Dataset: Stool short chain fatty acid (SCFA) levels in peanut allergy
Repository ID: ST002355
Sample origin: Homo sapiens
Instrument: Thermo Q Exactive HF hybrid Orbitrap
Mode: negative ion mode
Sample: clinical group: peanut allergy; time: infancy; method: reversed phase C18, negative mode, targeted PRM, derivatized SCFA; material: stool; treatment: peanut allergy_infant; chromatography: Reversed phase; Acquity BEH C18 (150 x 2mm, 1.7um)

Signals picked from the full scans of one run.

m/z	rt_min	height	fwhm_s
173.118	5.27	5.8e3	2
351.901	5.27	8.7e3	30
168.948	5.27	7.7e3	4
295.905	5.27	6.1e3	4
189.076	5.27	6.1e3	5
288.901	5.27	5.6e3	2
350.076	5.27	1.4e4	5
206.057	5.27	1.3e4	5
314.100	5.27	7.9e3	6
171.940	5.27	5.7e3	8
250.916	5.28	7.0e3	21
246.923	5.28	6.1e3	4
361.873	5.28	2.8e4	32
428.093	5.28	1.2e4	5
231.863	5.28	9.2e3	30
180.929	5.28	9.2e3	4
164.046	5.28	8.3e3	5
187.941	5.28	7.9e3	27
191.931	5.28	7.8e3	4
239.129	5.28	7.3e3	17
179.902	5.28	6.4e3	8
389.892	5.28	6.2e3	6
384.894	5.28	6.0e3	12
373.905	5.28	5.7e3	2
462.880	5.28	5.6e3	4
222.911	5.29	7.8e3	6
430.123	5.29	6.9e3	2
235.861	5.29	1.2e4	4
229.108	5.29	7.0e3	16
367.907	5.29	6.5e3	3
162.912	5.29	6.4e3	10
207.877	5.29	6.2e3	3
355.894	5.29	5.6e3	15
153.932	5.29	5.5e3	2
174.914	5.30	1.5e4	4
200.940	5.30	8.0e3	28
438.874	5.30	7.7e3	9
196.894	5.30	7.1e3	18
238.871	5.30	5.7e3	2
234.934	5.30	5.5e3	4
377.095	5.30	5.5e3	3
340.032	5.30	1.8e4	3
372.043	5.31	2.3e4	3
291.865	5.31	9.9e3	30
426.996	5.31	8.4e3	3
380.041	5.31	6.9e3	1
201.906	5.31	6.3e3	7
242.887	5.31	6.2e3	2
412.032	5.31	6.0e3	2
291.875	5.31	9.3e3	28
200.986	5.31	8.6e3	29
367.051	5.31	8.3e3	2
326.063	5.31	2.8e4	3
405.877	5.31	7.2e3	3
187.061	5.31	6.1e3	5
176.900	5.31	5.8e3	5
390.902	5.31	5.7e3	1
168.948	5.32	7.9e3	4
411.855	5.32	6.8e3	25
181.931	5.32	6.4e3	6
357.106	5.32	6.4e3	2
220.924	5.32	6.4e3	7
462.879	5.32	6.2e3	14
323.901	5.32	1.1e4	30
249.935	5.32	9.0e3	29
224.883	5.32	6.8e3	27
228.903	5.33	2.0e4	31
174.996	5.33	1.6e4	4
330.899	5.33	1.3e4	30
235.991	5.33	1.2e4	4
365.849	5.33	6.9e3	2
239.897	5.33	6.5e3	3
202.918	5.33	5.9e3	7
231.871	5.33	5.6e3	6
244.898	5.33	5.6e3	4
410.813	5.33	5.5e3	3
261.892	5.33	9.5e3	28
180.812	5.33	6.6e3	8
309.857	5.34	1.0e4	30
160.914	5.34	8.8e3	6
429.860	5.34	1.2e4	32
180.929	5.34	1.0e4	6
227.053	5.34	7.4e3	16
456.250	5.34	7.4e3	1
375.844	5.34	7.2e3	17
159.886	5.34	6.1e3	3
171.831	5.35	1.0e4	9
354.896	5.35	5.7e3	2
367.907	5.35	6.4e3	3
295.905	5.35	6.2e3	7
208.983	5.35	5.9e3	6
266.042	5.36	3.2e4	3
216.928	5.36	9.7e3	28
242.887	5.36	5.7e3	3
162.838	5.36	1.7e4	8
235.861	5.36	1.2e4	14
160.914	5.36	8.6e3	2
236.104	5.36	8.0e3	28
219.931	5.36	6.3e3	9
226.900	5.36	6.1e3	6
